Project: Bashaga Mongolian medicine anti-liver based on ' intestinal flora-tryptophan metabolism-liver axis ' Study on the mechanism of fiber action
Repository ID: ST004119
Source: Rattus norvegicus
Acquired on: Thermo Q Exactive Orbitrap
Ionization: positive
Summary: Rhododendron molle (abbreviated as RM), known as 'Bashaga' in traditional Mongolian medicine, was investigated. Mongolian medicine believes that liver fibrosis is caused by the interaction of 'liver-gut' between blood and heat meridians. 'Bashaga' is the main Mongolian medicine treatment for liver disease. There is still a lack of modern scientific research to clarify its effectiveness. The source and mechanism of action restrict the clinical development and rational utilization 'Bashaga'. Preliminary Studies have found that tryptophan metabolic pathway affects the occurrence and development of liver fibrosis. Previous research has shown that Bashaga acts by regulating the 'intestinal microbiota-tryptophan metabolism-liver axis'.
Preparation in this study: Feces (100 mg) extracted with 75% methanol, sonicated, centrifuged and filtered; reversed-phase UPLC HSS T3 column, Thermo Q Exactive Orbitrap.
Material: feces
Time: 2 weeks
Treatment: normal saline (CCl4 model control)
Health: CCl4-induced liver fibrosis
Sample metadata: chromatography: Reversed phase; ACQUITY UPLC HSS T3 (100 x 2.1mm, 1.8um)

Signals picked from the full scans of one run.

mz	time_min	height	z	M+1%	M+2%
489.231	5.80	7.4e5	-	-	-
441.337	5.80	7.1e5	1	33	-
317.248	5.80	4.8e5	-	-	-
423.326	5.80	4.7e5	1	37	-
407.331	5.80	4.6e5	1	31	-
112.520	5.80	3.5e5	-	-	-
367.300	5.80	3.3e5	-	-	-
239.143	5.80	1.9e5	-	-	-
277.144	5.80	1.8e5	-	-	-
293.247	5.80	1.5e5	-	-	-
647.324	5.80	1.5e5	-	-	-
137.133	5.80	1.1e5	-	-	-
109.023	5.84	1.8e6	-	-	-
158.962	5.84	1.4e6	-	-	-
199.988	5.84	1.3e6	-	-	-
443.352	5.84	9.9e5	1	36	-
441.373	5.84	9.4e5	1	29	-
141.959	5.84	8.7e5	-	-	-
333.167	5.84	6.7e5	-	-	-
237.112	5.84	5.5e5	-	-	-
255.123	5.84	5.4e5	-	-	-
184.003	5.84	4.4e5	-	-	-
721.325	5.84	4.3e5	1	32	-
209.117	5.84	4.1e5	-	-	-
110.519	5.84	3.8e5	-	-	-
189.164	5.84	3.8e5	-	-	-
369.261	5.84	3.7e5	-	-	-
554.281	5.84	3.5e5	-	-	-
642.369	5.84	3.4e5	-	-	-
293.175	5.84	3.3e5	-	-	-
207.175	5.84	3.1e5	-	-	-
180.990	5.84	3.1e5	-	-	-
492.353	5.84	2.9e5	-	-	-
186.956	5.84	2.9e5	-	-	-
132.035	5.84	2.0e5	-	-	-
219.138	5.84	2.0e5	-	-	-
559.237	5.84	1.8e5	-	-	-
203.180	5.84	1.7e5	-	-	-
130.164	5.84	1.5e5	-	-	-
531.273	5.84	1.4e5	-	-	-
241.002	5.84	1.4e5	-	-	-
227.983	5.84	1.4e5	-	-	-
488.246	5.84	1.3e5	-	-	-
243.002	5.84	1.2e5	-	-	-
225.185	5.84	1.2e5	-	-	-
265.180	5.84	1.2e5	-	-	-
175.112	5.84	1.2e5	-	-	-
429.336	5.84	1.2e5	-	-	-
176.972	5.84	1.1e5	-	-	-
489.320	5.84	1.1e5	-	-	-
393.314	5.84	1.1e5	-	-	-
531.330	5.84	1.1e5	-	-	-
547.363	5.84	1.0e5	-	-	-
457.332	5.87	1.7e6	1	31	-
375.290	5.87	1.4e6	1	23	-
256.300	5.87	1.4e6	1	21	-
439.321	5.87	8.5e5	-	-	-
339.268	5.87	6.9e5	1	27	-
466.335	5.87	6.9e5	-	-	-
716.369	5.87	6.8e5	1	25	-
410.217	5.87	4.6e5	-	-	-
804.458	5.87	2.4e5	1	45	-
327.008	5.87	1.9e5	-	-	-
426.405	5.87	1.3e5	-	-	-
226.012	5.87	1.2e5	-	-	-
191.180	5.87	9.5e4	-	-	-
335.258	5.91	1.2e6	-	-	-
453.336	5.91	6.7e5	1	32	-
448.244	5.91	5.8e5	-	-	-
285.242	5.91	4.9e5	-	-	-
669.491	5.91	4.1e5	-	-	-
401.232	5.91	2.4e5	-	-	-
472.350	5.91	1.9e5	-	-	-
100.012	5.91	9.7e4	-	-	-
137.096	5.91	9.6e4	-	-	-
307.227	5.94	1.1e5	-	-	-
418.332	5.98	8.6e5	-	-	-
155.994	5.98	8.2e5	-	-	-
138.996	5.98	6.9e5	-	-	-
266.284	5.98	5.1e5	-	-	-
343.263	5.98	5.0e5	-	-	-
111.985	5.98	5.0e5	-	-	-
487.342	5.98	3.7e5	-	-	-
270.279	5.98	2.1e5	-	-	-
289.180	5.98	2.0e5	-	-	-
137.988	5.98	2.0e5	-	-	-
155.987	5.98	1.4e5	-	-	-
180.045	5.98	1.2e5	-	-	-
333.204	5.98	1.1e5	-	-	-
309.258	6.02	6.4e5	-	-	-
468.309	6.02	3.6e5	-	-	-
459.347	6.02	3.5e5	-	-	-
411.362	6.02	2.6e5	-	-	-
505.412	6.05	1.6e6	1	28	-
358.295	6.05	1.4e6	1	22	-
407.302	6.05	1.2e6	-	-	-
413.266	6.05	1.2e6	-	-	-
616.427	6.05	8.2e5	1	31	-
582.342	6.05	8.0e5	-	-	-
438.262	6.05	5.8e5	-	-	-
528.317	6.05	5.7e5	1	41	-
414.216	6.05	5.5e5	-	-	-
647.509	6.05	5.1e5	1	34	-
449.349	6.05	4.4e5	-	-	-
146.060	6.05	3.8e5	-	-	-
337.252	6.05	3.2e5	-	-	-
463.328	6.05	2.7e5	-	-	-
233.190	6.05	2.5e5	-	-	-
207.175	6.05	2.4e5	-	-	-
573.317	6.05	2.4e5	1	49	-
161.096	6.05	2.1e5	-	-	-
344.316	6.05	2.0e5	-	-	-
809.414	6.05	1.7e5	-	-	-
370.295	6.05	1.7e5	-	-	-
409.343	6.09	2.0e6	1	26	-
153.011	6.09	6.9e5	-	-	-
427.357	6.09	3.9e5	1	32	-
389.316	6.09	3.8e5	-	-	-
167.982	6.09	3.0e5	-	-	-
381.315	6.09	2.9e5	-	-	-
162.055	6.09	2.7e5	-	-	-
205.159	6.09	2.6e5	-	-	-
305.211	6.09	2.2e5	-	-	-
215.180	6.09	2.0e5	-	-	-
125.964	6.09	2.0e5	-	-	-
661.405	6.09	1.7e5	-	-	-
167.999	6.09	1.5e5	-	-	-
351.253	6.09	1.5e5	-	-	-
130.154	6.09	1.5e5	-	-	-
179.986	6.09	1.4e5	-	-	-
191.107	6.09	1.3e5	-	-	-
479.237	6.09	1.1e5	-	-	-
194.022	6.09	1.1e5	-	-	-
127.967	6.09	1.1e5	-	-	-
432.238	6.12	1.7e6	1	26	-
316.321	6.12	1.3e6	1	23	-
446.254	6.12	9.7e5	1	32	-
119.086	6.12	8.6e5	-	-	-
323.222	6.12	8.2e5	-	-	-
453.168	6.12	6.8e5	-	-	-
533.294	6.12	5.0e5	-	-	-
281.139	6.12	4.6e5	-	-	-
502.281	6.12	3.3e5	-	-	-
346.332	6.12	3.0e5	-	-	-
225.030	6.12	2.2e5	-	-	-
511.313	6.12	1.7e5	-	-	-
441.300	6.12	1.2e5	-	-	-
114.128	6.12	1.2e5	-	-	-
208.061	6.12	1.2e5	-	-	-
217.159	6.12	1.1e5	-	-	-
459.311	6.12	1.1e5	-	-	-
296.230	6.12	1.0e5	-	-	-
279.232	6.16	1.6e6	1	21	-
390.321	6.16	6.5e5	-	-	-
319.191	6.16	4.8e5	-	-	-
451.321	6.16	3.0e5	-	-	-
518.325	6.16	2.9e5	-	-	-
331.207	6.16	2.8e5	-	-	-
452.421	6.16	2.7e5	-	-	-
323.258	6.16	2.1e5	-	-	-
457.255	6.16	1.8e5	-	-	-
165.091	6.16	1.6e5	-	-	-
499.339	6.16	1.6e5	-	-	-
261.222	6.16	1.5e5	-	-	-
353.269	6.16	1.4e5	-	-	-
483.317	6.16	1.2e5	-	-	-
469.332	6.20	5.4e5	-	-	-
473.363	6.20	5.4e5	-	-	-
374.363	6.20	4.5e5	-	-	-
584.431	6.20	4.2e5	-	-	-
144.066	6.20	3.0e5	-	-	-
411.290	6.20	1.2e5	-	-	-
371.258	6.23	7.7e5	-	-	-
295.191	6.23	7.4e5	-	-	-
389.269	6.23	4.0e5	-	-	-
112.520	6.23	3.4e5	-	-	-
448.325	6.23	3.2e5	-	-	-
598.307	6.23	2.9e5	-	-	-
203.971	6.23	2.2e5	-	-	-
417.336	6.23	1.3e5	-	-	-
142.984	6.23	1.2e5	-	-	-
354.932	6.23	1.1e5	-	-	-
322.274	6.23	1.0e5	-	-	-
286.311	6.27	1.0e6	1	18	-
630.406	6.27	6.9e5	1	39	-
445.304	6.27	2.9e5	-	-	-
700.411	6.27	2.3e5	1	27	-
635.361	6.27	2.2e5	-	-	-
515.276	6.27	1.7e5	-	-	-
603.262	6.27	1.5e5	-	-	-
219.138	6.27	1.5e5	-	-	-
424.342	6.30	1.1e6	-	-	-
337.235	6.30	8.3e5	1	21	-
547.272	6.30	5.6e5	-	-	-
612.323	6.30	5.4e5	-	-	-
774.411	6.30	5.3e5	1	38	-
779.367	6.30	3.8e5	1	45	-
281.295	6.30	3.6e5	-	-	-
445.278	6.30	3.0e5	-	-	-
257.115	6.30	2.0e5	-	-	-
